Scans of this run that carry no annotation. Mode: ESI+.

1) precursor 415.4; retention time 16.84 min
M/Z | Int.
132.9 | 100
175.0 | 4
177.0 | 78
219.2 | 7
221.2 | 56
223.2 | 5
239.1 | 7
265.1 | 34
283.2 | 12
309.3 | 38
327.3 | 73
353.3 | 9
371.3 | 66
397.3 | 16

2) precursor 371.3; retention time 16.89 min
M/Z | Int.
130.9 | 6
133.0 | 100
175.0 | 4
177.0 | 87
179.0 | 2
195.1 | 1
221.2 | 25
223.2 | 1
239.1 | 3
265.1 | 25
283.2 | 44
309.2 | 6
327.2 | 42
353.2 | 18

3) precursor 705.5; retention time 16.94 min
M/Z | Int.
235.0 | 19
247.2 | 20
255.2 | 16
273.3 | 31
291.3 | 100
299.2 | 25
317.2 | 28
335.3 | 80
343.3 | 23
441.3 | 17
485.6 | 18
579.5 | 69
617.5 | 28
661.6 | 75

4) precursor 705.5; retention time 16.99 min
M/Z | Int.
247.1 | 19
265.0 | 12
279.0 | 13
291.3 | 100
305.3 | 11
309.1 | 17
335.2 | 44
343.4 | 15
353.3 | 13
397.4 | 14
573.5 | 13
579.4 | 19
617.5 | 19
661.5 | 48

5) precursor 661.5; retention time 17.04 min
M/Z | Int.
235.1 | 14
247.3 | 16
265.2 | 17
279.2 | 12
291.3 | 100
299.3 | 13
309.2 | 13
317.3 | 11
335.2 | 41
353.1 | 11
529.4 | 15
535.4 | 44
573.4 | 28
617.6 | 26

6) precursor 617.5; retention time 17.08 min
M/Z | Int.
221.2 | 11
235.1 | 14
247.3 | 39
265.1 | 11
279.2 | 14
291.3 | 100
299.2 | 20
309.2 | 10
317.3 | 17
335.2 | 56
403.3 | 13
491.4 | 52
529.5 | 25
573.5 | 40

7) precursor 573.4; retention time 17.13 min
M/Z | Int.
175.1 | 5
177.0 | 7
221.1 | 7
235.1 | 12
247.2 | 9
255.2 | 9
265.1 | 5
291.3 | 100
317.3 | 8
335.2 | 20
359.2 | 9
447.4 | 41
485.4 | 15
529.4 | 11

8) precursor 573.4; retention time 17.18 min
M/Z | Int.
177.0 | 7
235.2 | 14
247.3 | 13
255.0 | 10
291.2 | 100
317.3 | 7
323.2 | 7
335.3 | 25
359.3 | 10
379.1 | 6
403.3 | 7
447.4 | 64
485.5 | 18
529.4 | 12

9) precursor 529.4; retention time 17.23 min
M/Z | Int.
177.0 | 12
209.1 | 12
211.2 | 6
221.1 | 6
247.3 | 16
279.1 | 9
291.3 | 43
315.2 | 10
317.3 | 7
335.3 | 37
359.2 | 8
403.3 | 100
441.4 | 8
485.5 | 10

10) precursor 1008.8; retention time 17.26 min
M/Z | Int.
431.3 | 7
443.4 | 8
449.4 | 45
515.4 | 8
531.4 | 9
603.5 | 9
621.6 | 39
639.5 | 76
657.6 | 100
671.5 | 6
727.7 | 51
923.7 | 68
941.7 | 95
959.7 | 9

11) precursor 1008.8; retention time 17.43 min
M/Z | Int.
425.5 | 6
443.5 | 9
449.3 | 39
515.4 | 10
531.4 | 11
603.7 | 7
621.6 | 40
639.6 | 87
657.5 | 100
671.7 | 6
727.6 | 49
923.7 | 73
941.7 | 86
959.8 | 12

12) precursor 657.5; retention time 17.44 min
M/Z | Int.
285.3 | 8
329.3 | 6
331.3 | 4
389.3 | 5
429.4 | 14
431.6 | 4
433.4 | 7
443.3 | 12
449.3 | 9
469.4 | 4
603.5 | 8
613.7 | 5
621.4 | 9
639.6 | 100

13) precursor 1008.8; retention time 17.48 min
M/Z | Int.
429.4 | 7
431.3 | 8
443.5 | 9
449.4 | 46
531.4 | 6
621.6 | 41
639.6 | 86
653.5 | 6
657.6 | 100
671.5 | 7
727.6 | 45
923.8 | 60
941.7 | 88
959.8 | 9

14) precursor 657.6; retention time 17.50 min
M/Z | Int.
371.7 | 5
425.4 | 7
429.2 | 9
443.4 | 7
449.3 | 13
451.5 | 4
513.6 | 5
565.4 | 5
577.6 | 4
595.6 | 5
603.8 | 5
613.6 | 6
621.5 | 10
639.6 | 100

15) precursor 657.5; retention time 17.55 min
M/Z | Int.
301.4 | 3
331.2 | 3
373.8 | 4
411.5 | 3
429.5 | 4
443.4 | 8
445.6 | 4
449.3 | 11
469.7 | 3
533.6 | 4
565.7 | 4
585.7 | 3
621.6 | 20
639.6 | 100

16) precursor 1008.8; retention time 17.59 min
M/Z | Int.
429.5 | 8
431.3 | 7
443.4 | 10
449.3 | 43
515.5 | 7
531.4 | 7
603.6 | 7
621.6 | 38
639.6 | 78
657.5 | 100
727.7 | 51
923.7 | 59
941.7 | 81
959.8 | 8

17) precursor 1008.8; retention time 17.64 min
M/Z | Int.
425.5 | 7
429.4 | 9
431.4 | 9
443.4 | 7
449.3 | 49
515.4 | 8
603.6 | 7
621.6 | 45
639.6 | 83
657.5 | 100
727.7 | 49
923.8 | 65
941.7 | 90
959.7 | 11

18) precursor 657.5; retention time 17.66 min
M/Z | Int.
331.4 | 4
371.6 | 11
411.3 | 5
425.3 | 9
427.5 | 5
429.4 | 11
443.5 | 7
449.4 | 7
451.5 | 7
595.6 | 5
603.5 | 5
613.6 | 9
621.5 | 25
639.6 | 100

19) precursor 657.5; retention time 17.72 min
M/Z | Int.
207.1 | 5
267.2 | 5
333.4 | 4
425.5 | 5
443.4 | 7
449.4 | 14
451.7 | 4
469.4 | 5
513.5 | 6
547.4 | 5
603.7 | 4
613.7 | 9
621.6 | 17
639.6 | 100

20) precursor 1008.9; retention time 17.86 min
M/Z | Int.
429.5 | 9
431.4 | 9
443.4 | 9
449.3 | 48
515.4 | 8
531.4 | 9
595.6 | 7
621.5 | 41
639.6 | 85
657.6 | 100
727.7 | 47
923.8 | 72
941.8 | 90
959.9 | 9

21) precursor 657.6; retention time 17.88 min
M/Z | Int.
331.3 | 4
385.2 | 6
389.5 | 4
425.5 | 8
429.2 | 7
433.7 | 4
443.5 | 11
449.3 | 7
451.5 | 4
497.6 | 4
595.6 | 11
603.6 | 4
621.5 | 21
639.5 | 100

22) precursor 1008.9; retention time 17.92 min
M/Z | Int.
429.4 | 7
431.4 | 7
443.4 | 8
449.4 | 48
515.3 | 8
531.5 | 7
577.5 | 6
621.6 | 39
639.5 | 96
657.5 | 100
727.6 | 49
923.8 | 70
941.8 | 80
959.9 | 7

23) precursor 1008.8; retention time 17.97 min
M/Z | Int.
431.4 | 8
443.3 | 8
449.3 | 43
515.5 | 8
531.4 | 7
595.6 | 7
621.6 | 41
639.5 | 85
657.6 | 100
671.6 | 9
727.6 | 47
923.8 | 65
941.7 | 83
959.8 | 7

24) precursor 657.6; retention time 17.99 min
M/Z | Int.
217.2 | 5
259.1 | 5
283.1 | 5
304.9 | 6
359.3 | 5
429.4 | 5
443.4 | 8
449.2 | 8
487.5 | 6
513.5 | 5
603.7 | 10
613.6 | 13
621.7 | 20
639.6 | 100

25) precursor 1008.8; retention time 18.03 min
M/Z | Int.
429.4 | 8
443.5 | 7
449.4 | 53
515.4 | 8
531.4 | 7
595.6 | 6
621.6 | 48
639.6 | 97
657.5 | 99
671.6 | 6
727.7 | 53
923.7 | 80
941.7 | 100
959.9 | 9

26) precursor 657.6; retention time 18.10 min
M/Z | Int.
313.1 | 7
371.3 | 5
425.3 | 5
429.4 | 6
431.3 | 5
443.3 | 10
449.5 | 10
531.4 | 12
547.7 | 5
577.4 | 4
595.8 | 5
613.7 | 6
621.6 | 26
639.6 | 100

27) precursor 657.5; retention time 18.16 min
M/Z | Int.
321.3 | 5
323.4 | 6
425.6 | 10
443.6 | 6
449.4 | 10
451.4 | 5
469.4 | 6
487.4 | 7
577.4 | 7
595.7 | 6
603.6 | 6
613.7 | 13
621.6 | 12
639.6 | 100

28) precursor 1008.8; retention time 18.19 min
M/Z | Int.
429.5 | 8
431.5 | 5
443.3 | 8
449.3 | 46
515.4 | 8
531.5 | 5
621.6 | 41
639.5 | 85
657.6 | 100
671.6 | 7
727.7 | 47
923.8 | 70
941.7 | 88
959.8 | 10

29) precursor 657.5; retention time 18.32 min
M/Z | Int.
241.3 | 4
371.3 | 4
425.5 | 5
429.4 | 5
443.4 | 18
449.3 | 9
469.4 | 6
513.3 | 4
515.6 | 4
547.5 | 4
577.6 | 4
613.6 | 11
621.7 | 20
639.5 | 100

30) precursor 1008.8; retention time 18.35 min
M/Z | Int.
331.3 | 5
431.4 | 9
449.4 | 53
515.4 | 10
531.4 | 8
603.6 | 8
621.5 | 44
639.5 | 97
657.6 | 100
671.5 | 7
727.7 | 50
923.7 | 71
941.7 | 99
959.8 | 9

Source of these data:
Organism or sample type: Celastrus orbiculatus
MS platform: Thermo LTQ
Title: 20200424 Celastrace orbiculatus CBNU
